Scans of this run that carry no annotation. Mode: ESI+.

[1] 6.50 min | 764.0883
|Mass|height|
|---|---|
|164.0076|7|
|184.0723|20|
|185.0781|8|
|186.0777|8|
|478.3371|4|
|577.5206|5|
|578.5230|8|
|579.5357|100|
|601.5257|13|
|623.5018|88|
|721.4825|19|
|734.5562|5|
|734.5870|4|
|735.5457|9|
|735.5773|22|
|736.6000|5|
|756.5336|6|
|756.5733|12|

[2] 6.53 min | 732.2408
|Mass|height|
|---|---|
|184.0734|100|
|185.0757|11|
|590.5169|2|
|591.5256|6|
|714.6003|2|

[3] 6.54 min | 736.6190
|Mass|height|
|---|---|
|125.0000|4|
|184.0732|100|
|185.0762|47|
|186.0779|23|
|734.2248|7|

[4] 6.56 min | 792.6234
|Mass|height|
|---|---|
|184.0736|19|
|365.3047|5|
|606.5545|2|
|607.5575|14|
|651.5348|100|
|734.5697|98|

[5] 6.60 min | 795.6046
|Mass|height|
|---|---|
|184.0729|19|
|366.3225|2|
|579.5326|3|
|605.5544|13|
|606.5566|100|
|612.5094|3|
|623.5057|3|
|625.5262|2|
|626.5195|5|
|652.5374|9|
|653.5513|10|
|654.5422|57|
|747.4830|2|
|760.5862|8|
|778.5743|8|
|782.5701|2|
|783.5769|5|
|784.5850|34|

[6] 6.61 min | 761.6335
|Mass|height|
|---|---|
|86.0975|5|
|125.0001|12|
|166.0636|2|
|184.0731|100|
|184.8569|8|
|184.9701|3|
|185.0750|49|
|479.3321|2|
|496.3410|3|
|497.3439|5|
|505.3491|3|
|523.3585|2|
|578.5203|4|
|759.1627|25|

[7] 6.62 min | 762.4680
|Mass|height|
|---|---|
|86.0978|3|
|125.0004|7|
|184.0733|100|
|185.0761|54|
|186.0781|32|
|497.3431|3|
|760.1614|12|

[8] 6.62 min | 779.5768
|Mass|height|
|---|---|
|445.2749|11|
|478.2632|10|
|478.3319|66|
|504.3450|100|
|577.5021|15|
|577.5278|10|
|594.5518|29|
|638.4089|8|
|638.4312|9|
|638.5220|40|
|640.2798|7|
|651.4479|12|
|666.2839|21|
|739.4543|8|
|750.0408|10|
|760.5687|10|
|762.6012|37|
|772.5317|7|

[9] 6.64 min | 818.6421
|Mass|height|
|---|---|
|184.0731|12|
|760.5843|100|
|818.6376|21|

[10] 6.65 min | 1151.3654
|Mass|height|
|---|---|
|184.0743|4|
|723.4852|7|
|760.5823|83|
|761.5895|8|
|782.5676|100|
|783.5724|8|
|1151.3636|36|

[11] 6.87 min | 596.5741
|Mass|height|
|---|---|
|59.0636|16|
|207.1000|1|
|207.1124|1|
|225.1144|2|
|253.1038|1|
|309.1723|2|
|311.2846|1|
|519.4407|1|
|520.5025|4|
|520.5273|2|
|523.3947|2|
|561.4333|1|
|561.4897|3|
|561.5303|1|
|578.5033|1|
|579.4509|3|
|579.4808|3|
|596.5725|100|

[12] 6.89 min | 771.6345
|Mass|height|
|---|---|
|184.0733|5|
|340.2934|4|
|341.2977|4|
|342.3029|3|
|628.5384|25|
|629.5405|22|
|630.5455|100|

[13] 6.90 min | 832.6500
|Mass|height|
|---|---|
|184.0730|11|
|604.5409|3|
|745.5585|2|
|774.6018|100|
|832.6534|27|

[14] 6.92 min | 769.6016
|Mass|height|
|---|---|
|339.2902|2|
|341.3053|12|
|342.3094|11|
|627.5353|22|
|628.5378|100|

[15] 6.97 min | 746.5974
|Mass|height|
|---|---|
|184.0732|14|
|603.5349|10|
|604.5381|16|
|605.5421|100|

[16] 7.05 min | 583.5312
|Mass|height|
|---|---|
|283.2263|5|
|284.2306|4|
|285.2430|4|
|286.2452|4|
|311.2583|54|
|312.2617|62|
|337.2731|2|
|338.2784|4|
|339.2898|7|
|340.2926|10|
|547.4694|2|
|548.4758|100|
|566.4850|9|

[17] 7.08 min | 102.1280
|Mass|height|
|---|---|
|58.0720|1|
|60.0473|64|
|60.0845|23|
|84.0841|2|
|102.1295|100|

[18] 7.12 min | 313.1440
|Mass|height|
|---|---|
|91.0557|86|
|110.0621|3|
|121.0273|5|
|128.0388|6|
|149.0225|100|
|170.0766|4|
|205.0846|34|
|229.1453|6|
|239.0635|3|
|239.0753|6|
|263.2393|5|
|313.1442|48|

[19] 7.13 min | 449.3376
|Mass|height|
|---|---|
|59.0627|60|
|366.2153|2|
|449.3374|100|

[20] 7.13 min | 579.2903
|Mass|height|
|---|---|
|207.0849|2|
|207.0935|4|
|235.0941|2|
|301.1384|100|
|505.3819|13|
|561.5491|5|
|579.2976|25|

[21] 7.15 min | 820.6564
|Mass|height|
|---|---|
|184.0722|3|
|393.3372|6|
|679.5671|100|
|762.6008|27|

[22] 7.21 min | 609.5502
|Mass|height|
|---|---|
|309.2436|4|
|310.2461|5|
|311.2596|38|
|312.2625|40|
|337.2741|24|
|338.2782|30|
|339.2914|12|
|340.2933|13|
|574.4929|100|
|592.5040|22|

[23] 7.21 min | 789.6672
|Mass|height|
|---|---|
|86.0979|4|
|125.0002|10|
|184.0732|100|
|184.8564|2|
|184.9618|6|
|185.0756|40|
|505.3480|2|
|524.3727|4|
|525.3772|5|
|606.5540|3|
|787.1024|21|

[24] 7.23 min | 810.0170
|Mass|height|
|---|---|
|146.9811|8|
|184.0727|5|
|467.2534|3|
|605.5472|15|
|627.5302|73|
|668.5838|3|
|751.5250|100|
|788.6146|16|
|808.0089|2|

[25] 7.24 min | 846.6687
|Mass|height|
|---|---|
|184.0737|10|
|788.6182|100|
|846.6707|19|

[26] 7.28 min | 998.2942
|Mass|height|
|---|---|
|221.0816|1|
|223.0627|1|
|266.9975|2|
|281.0508|5|
|297.0794|1|
|341.0164|6|
|355.0718|15|
|371.1002|17|
|429.0893|14|
|445.1217|11|
|503.1061|6|
|519.1403|2|
|770.5751|1|
|810.6061|2|
|814.6300|2|
|814.6628|1|
|963.2454|9|
|998.2929|100|

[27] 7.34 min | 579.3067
|Mass|height|
|---|---|
|301.1424|100|
|311.2564|4|
|325.2659|3|
|561.4899|8|

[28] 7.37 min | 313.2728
|Mass|height|
|---|---|
|57.0721|4|
|65.0415|3|
|69.0683|2|
|71.0895|3|
|91.0551|49|
|97.0981|2|
|109.1015|3|
|149.0230|71|
|170.1195|2|
|205.0869|27|
|212.1528|2|
|239.0675|4|
|239.0816|2|
|239.2403|5|
|254.1221|3|
|257.2429|4|
|296.1720|6|
|313.2754|100|

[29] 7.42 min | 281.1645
|Mass|height|
|---|---|
|121.0290|4|
|122.0306|4|
|123.0340|3|
|149.0237|53|
|150.0262|86|
|151.0285|100|
|205.0853|4|
|206.0914|7|
|207.0923|17|
|281.1658|25|

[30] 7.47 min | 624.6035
|Mass|height|
|---|---|
|59.0634|11|
|312.2701|3|
|313.2608|3|
|323.2591|3|
|325.2351|4|
|338.2746|5|
|339.2822|3|
|340.2869|4|
|341.2888|2|
|353.2699|25|
|381.2966|3|
|547.4594|2|
|547.4773|7|
|547.5050|2|
|548.5485|3|
|589.5107|21|
|607.5186|6|
|624.6027|100|

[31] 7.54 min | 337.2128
|Mass|height|
|---|---|
|59.0629|100|
|236.1345|4|
|254.1512|6|
|279.0927|11|
|302.1773|4|
|337.2087|30|

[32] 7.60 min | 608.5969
|Mass|height|
|---|---|
|309.2450|5|
|313.2669|2|
|327.0720|9|
|328.0844|4|
|337.2701|2|
|339.2903|21|
|341.3133|5|
|383.1401|6|
|383.1579|4|
|384.1415|13|
|439.2012|15|
|440.2047|34|
|495.2704|34|
|496.2663|100|
|551.3315|12|
|552.3332|94|
|573.4856|12|
|591.5263|3|

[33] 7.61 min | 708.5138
|Mass|height|
|---|---|
|439.2021|4|
|495.2664|18|
|551.3286|24|
|607.3900|39|
|663.4551|71|
|708.5123|100|

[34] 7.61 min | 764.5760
|Mass|height|
|---|---|
|101.1068|1|
|102.1280|16|
|439.1981|1|
|495.2652|1|
|551.3265|2|
|607.3906|4|
|663.4523|11|
|762.1349|1|
|764.5722|100|

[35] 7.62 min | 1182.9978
|Mass|height|
|---|---|
|520.5054|6|
|520.5247|6|
|589.4683|26|
|589.5062|7|
|589.5479|5|
|590.4724|24|
|590.5458|60|
|590.5712|12|
|603.4891|12|
|615.4914|100|
|615.5262|13|
|616.5068|97|
|627.4684|4|
|627.4790|14|

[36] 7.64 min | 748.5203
|Mass|height|
|---|---|
|86.0726|10|
|86.0968|2|
|184.0727|8|
|185.0774|1|
|426.3105|2|
|426.8250|1|
|606.5426|1|
|607.5564|26|
|666.4957|6|
|748.5154|100|

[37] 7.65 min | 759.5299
|Mass|height|
|---|---|
|97.0767|100|
|184.0720|97|
|184.0985|9|
|185.0736|6|
|597.5999|22|
|618.5995|11|

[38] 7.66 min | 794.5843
|Mass|height|
|---|---|
|86.1012|1|
|115.0852|1|
|132.1120|3|
|132.1390|24|
|184.0720|2|
|611.6123|3|
|653.5414|6|
|653.6045|1|
|734.5863|1|
|735.5181|2|
|735.5952|3|
|735.6240|1|
|751.4990|1|
|777.5261|1|
|792.0945|1|
|794.5860|100|

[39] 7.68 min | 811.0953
|Mass|height|
|---|---|
|146.9826|7|
|184.0723|13|
|626.5874|18|
|626.6089|4|
|627.5305|8|
|627.5662|22|
|627.5925|59|
|628.5949|13|
|628.6246|4|
|648.6444|5|
|669.5798|4|
|750.5640|12|
|750.5890|20|
|751.5818|100|
|752.5303|7|
|752.5558|4|
|752.5771|19|
|808.4528|5|

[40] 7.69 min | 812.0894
|Mass|height|
|---|---|
|184.0723|57|
|627.5346|66|
|627.5795|14|
|627.5906|11|
|628.5620|10|
|628.5839|14|
|628.6003|13|
|628.6282|10|
|629.5333|14|
|629.5581|22|
|629.5935|11|
|751.5901|27|
|752.5818|100|
|753.5489|41|
|753.5909|12|
|776.5918|13|
|787.6479|10|
|809.6018|10|

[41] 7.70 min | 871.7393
|Mass|height|
|---|---|
|184.0735|12|
|813.6857|100|
|871.7354|23|

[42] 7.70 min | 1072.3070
|Mass|height|
|---|---|
|281.0524|3|
|341.0266|3|
|355.0708|13|
|371.1020|11|
|429.0872|10|
|445.1228|10|
|503.0927|2|
|503.1194|3|
|519.1397|1|
|577.1212|2|
|663.4545|3|
|664.4517|4|
|665.4631|4|
|680.4885|1|
|681.4931|1|
|1037.2240|1|
|1037.2804|9|
|1072.3019|100|

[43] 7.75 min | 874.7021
|Mass|height|
|---|---|
|184.0736|8|
|575.5005|7|
|603.5369|4|
|733.6122|5|
|816.6470|100|
|874.6982|35|

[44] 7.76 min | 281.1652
|Mass|height|
|---|---|
|121.0300|4|
|122.0326|3|
|123.0329|3|
|149.0228|57|
|150.0270|66|
|151.0285|100|
|205.0867|4|
|206.0901|11|
|207.0923|18|
|281.1656|31|

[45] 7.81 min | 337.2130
|Mass|height|
|---|---|
|59.0628|100|
|254.1558|3|
|279.0999|3|
|337.2121|52|

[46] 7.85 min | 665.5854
|Mass|height|
|---|---|
|59.0632|7|
|340.2954|4|
|365.3004|4|
|440.2017|6|
|441.2076|7|
|495.2567|4|
|496.2674|23|
|497.2682|30|
|550.4926|3|
|552.3350|16|
|553.3339|38|
|608.3895|12|
|609.3958|60|
|630.5471|16|
|647.6131|5|
|648.5585|5|
|648.5873|3|
|665.5804|100|

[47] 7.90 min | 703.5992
|Mass|height|
|---|---|
|59.0626|14|
|184.0721|11|
|295.2110|1|
|330.2290|2|
|465.3085|3|
|518.3514|1|
|607.4689|5|
|618.5237|2|
|643.5182|6|
|667.4774|2|
|701.3214|4|
|703.5948|100|

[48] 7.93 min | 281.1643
|Mass|height|
|---|---|
|121.0273|5|
|122.0326|3|
|123.0339|4|
|149.0233|61|
|150.0274|75|
|151.0287|100|
|205.0853|2|
|206.0906|7|
|207.0889|18|
|281.1668|24|

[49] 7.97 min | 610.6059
|Mass|height|
|---|---|
|59.0655|7|
|281.0503|5|
|311.2581|59|
|313.2726|26|
|337.2737|6|
|339.2901|59|
|341.3070|19|
|354.3333|3|
|355.0711|17|
|574.5739|4|
|575.5059|100|
|575.5723|4|
|577.4993|4|
|577.5264|5|
|592.6121|3|
|593.3768|4|
|593.5203|13|
|610.6118|35|

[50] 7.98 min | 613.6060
|Mass|height|
|---|---|
|311.2589|2|
|312.2636|2|
|313.2745|48|
|314.2780|49|
|339.2903|43|
|340.2940|51|
|341.3067|2|
|342.3104|3|
|577.5217|3|
|578.5225|100|
|596.5334|12|

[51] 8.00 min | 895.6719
|Mass|height|
|---|---|
|184.0732|5|
|301.1411|21|
|617.5126|100|

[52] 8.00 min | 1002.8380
|Mass|height|
|---|---|
|149.0225|16|
|167.0338|5|
|261.1455|4|
|279.1607|8|
|313.2730|18|
|339.2908|18|
|391.2855|100|
|408.3098|3|
|575.6942|2|
|577.5174|73|
|595.5285|9|
|612.5571|39|
|895.6670|4|
|1002.8372|24|

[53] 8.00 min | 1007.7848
|Mass|height|
|---|---|
|413.2670|71|
|617.5129|100|
|1007.7850|68|

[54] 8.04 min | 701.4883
|Mass|height|
|---|---|
|80.9493|3|
|184.0738|1|
|328.2933|1|
|377.3105|2|
|378.3120|3|
|391.3177|1|
|619.5209|6|
|639.4980|1|
|643.5289|48|
|666.5304|2|
|666.5670|2|
|684.5700|6|
|701.4854|100|

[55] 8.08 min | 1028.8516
|Mass|height|
|---|---|
|149.0232|10|
|167.0332|4|
|261.1465|3|
|279.1592|6|
|339.2888|46|
|391.2841|73|
|603.5332|85|
|621.5488|12|
|638.5685|100|
|1028.8479|29|

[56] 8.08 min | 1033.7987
|Mass|height|
|---|---|
|413.2673|37|
|643.5262|100|
|1033.8040|41|

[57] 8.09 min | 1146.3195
|Mass|height|
|---|---|
|223.0590|1|
|267.0023|1|
|281.0537|3|
|341.0213|3|
|355.0672|12|
|371.1031|11|
|429.0867|9|
|445.1212|9|
|503.1121|4|
|519.1321|2|
|577.1346|1|
|651.1550|1|
|1086.6099|1|
|1095.2394|1|
|1111.2361|1|
|1111.2825|7|
|1111.3340|1|
|1146.3217|100|

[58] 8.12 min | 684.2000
|Mass|height|
|---|---|
|147.0656|1|
|207.0339|2|
|221.0835|4|
|266.9993|2|
|281.0504|3|
|295.1047|1|
|324.9867|1|
|341.0195|13|
|355.0709|9|
|400.9813|2|
|415.0373|1|
|429.0886|23|
|445.1218|1|
|475.0005|1|
|489.0552|1|
|489.0704|1|
|667.4828|1|
|684.2047|100|

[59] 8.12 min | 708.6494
|Mass|height|
|---|---|
|88.0774|4|
|88.1125|28|
|100.1116|3|
|309.2076|4|
|321.2104|5|
|322.2174|3|
|429.2317|2|
|439.2037|8|
|495.2655|21|
|551.3307|27|
|607.3917|56|
|647.5026|3|
|648.4908|17|
|648.5209|8|
|663.4532|97|
|673.5208|6|
|691.4647|6|
|708.6396|100|

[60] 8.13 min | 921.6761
|Mass|height|
|---|---|
|301.1417|11|
|643.5291|100|
|839.6917|3|

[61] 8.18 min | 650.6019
|Mass|height|
|---|---|
|121.1016|2|
|191.1790|4|
|205.1942|3|
|257.2256|8|
|271.2409|6|
|275.2365|17|
|289.2536|10|
|327.2902|58|
|341.3059|100|
|349.2729|19|
|363.2882|13|
|615.5347|41|
|633.5437|25|

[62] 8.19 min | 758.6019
|Mass|height|
|---|---|
|184.0730|7|
|283.2598|1|
|311.2561|4|
|335.3282|3|
|339.2897|18|
|420.3237|13|
|448.3518|4|
|462.2827|1|
|494.3542|1|
|617.5313|1|
|617.5866|7|
|654.5314|2|
|699.4860|1|
|758.5927|100|

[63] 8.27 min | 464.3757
|Mass|height|
|---|---|
|57.0702|3|
|74.0974|65|
|88.1170|2|
|186.1581|9|
|207.0309|2|
|341.0080|2|
|343.0135|17|
|351.1323|5|
|425.3233|9|
|429.0821|5|
|429.2576|2|
|431.0710|12|
|434.3381|5|
|446.3276|4|
|447.1092|30|
|464.3738|100|

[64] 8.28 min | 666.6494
|Mass|height|
|---|---|
|313.2746|5|
|314.2787|8|
|315.2822|4|
|339.2918|5|
|340.2928|8|
|341.3052|11|
|342.3085|13|
|343.3101|8|
|363.2893|4|
|364.2966|8|
|365.2992|8|
|366.3117|4|
|367.2965|5|
|392.3246|6|
|393.3304|5|
|395.3129|4|
|631.5568|100|
|649.5699|28|

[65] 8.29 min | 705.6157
|Mass|height|
|---|---|
|59.0629|16|
|184.0783|1|
|405.3166|1|
|620.5338|1|
|703.3773|1|
|705.6116|100|

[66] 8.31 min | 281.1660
|Mass|height|
|---|---|
|121.0283|4|
|122.0339|3|
|123.0323|3|
|149.0228|50|
|150.0261|85|
|151.0279|100|
|205.0869|4|
|206.0881|8|
|207.0920|18|
|281.1656|25|

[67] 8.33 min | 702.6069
|Mass|height|
|---|---|
|81.0694|1|
|121.1003|1|
|329.2874|6|
|339.2931|16|
|379.3259|8|
|393.3525|1|
|403.3170|9|
|503.3022|3|
|620.5214|26|
|667.5696|47|
|685.5175|2|
|685.5755|17|
|685.6021|16|
|702.6096|100|

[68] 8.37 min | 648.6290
|Mass|height|
|---|---|
|205.1956|2|
|264.2686|20|
|271.2404|6|
|272.2456|6|
|282.2785|6|
|289.2522|21|
|290.2562|19|
|341.3059|38|
|342.3088|47|
|363.2908|7|
|364.2936|8|
|612.6093|7|
|630.5438|10|
|630.6174|100|
|648.6237|56|

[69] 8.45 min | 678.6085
|Mass|height|
|---|---|
|285.2601|5|
|303.2680|9|
|317.2855|3|
|327.2885|7|
|339.2878|4|
|341.3047|34|
|353.3066|4|
|355.3204|3|
|363.2899|2|
|365.3071|2|
|377.3043|28|
|379.3216|2|
|391.3237|7|
|643.5624|92|
|661.4482|4|
|661.5765|33|
|678.5986|100|

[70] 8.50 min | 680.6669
|Mass|height|
|---|---|
|59.0631|3|
|342.3094|3|
|378.3086|3|
|381.2999|23|
|409.3300|13|
|439.2032|4|
|495.2652|18|
|551.3261|23|
|575.5002|12|
|603.5326|5|
|607.3906|32|
|645.5746|7|
|663.4535|100|
|663.5768|5|
|680.6593|25|

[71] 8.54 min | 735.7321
|Mass|height|
|---|---|
|59.0630|2|
|88.1130|18|
|184.0730|5|
|185.0753|1|
|262.2534|1|
|264.2657|1|
|321.2079|1|
|349.2427|2|
|610.2645|2|
|630.6144|15|
|634.5433|2|
|647.4942|1|
|648.6244|6|
|675.4824|1|
|675.5261|7|
|700.3956|2|
|733.2023|1|
|735.7357|100|

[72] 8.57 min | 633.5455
|Mass|height|
|---|---|
|263.2537|1|
|266.2832|5|
|267.2859|4|
|284.2954|1|
|285.2963|1|
|615.6277|11|
|633.5487|100|

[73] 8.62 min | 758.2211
|Mass|height|
|---|---|
|147.0641|1|
|184.0735|2|
|207.0316|1|
|221.0839|3|
|266.9947|1|
|281.0519|14|
|295.0963|1|
|326.9695|1|
|341.0197|5|
|355.0735|5|
|369.1244|1|
|415.0385|3|
|429.0893|7|
|503.1089|11|
|673.5635|1|
|673.6454|1|
|741.2084|2|
|758.2227|100|

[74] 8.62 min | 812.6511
|Mass|height|
|---|---|
|184.0731|25|
|207.9972|4|
|264.2654|7|
|339.2859|4|
|341.2953|9|
|365.3083|6|
|474.3575|3|
|605.5477|5|
|627.5369|100|
|632.6234|6|
|650.6730|4|
|671.6215|12|
|671.6486|8|
|752.4973|4|
|752.5603|9|
|794.6540|11|
|794.6843|25|
|795.6943|5|

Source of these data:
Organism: Homo sapiens
Material: HuH-7_Lok liver cell line cells
Medium: delipidated serum DMEM
Treatment: BSA-oleate
Dose: 200 µM oleate for 24 h
Strain: HuH-7_Lok
Genotype: TM6SF2 knockdown (shRNA)
Project: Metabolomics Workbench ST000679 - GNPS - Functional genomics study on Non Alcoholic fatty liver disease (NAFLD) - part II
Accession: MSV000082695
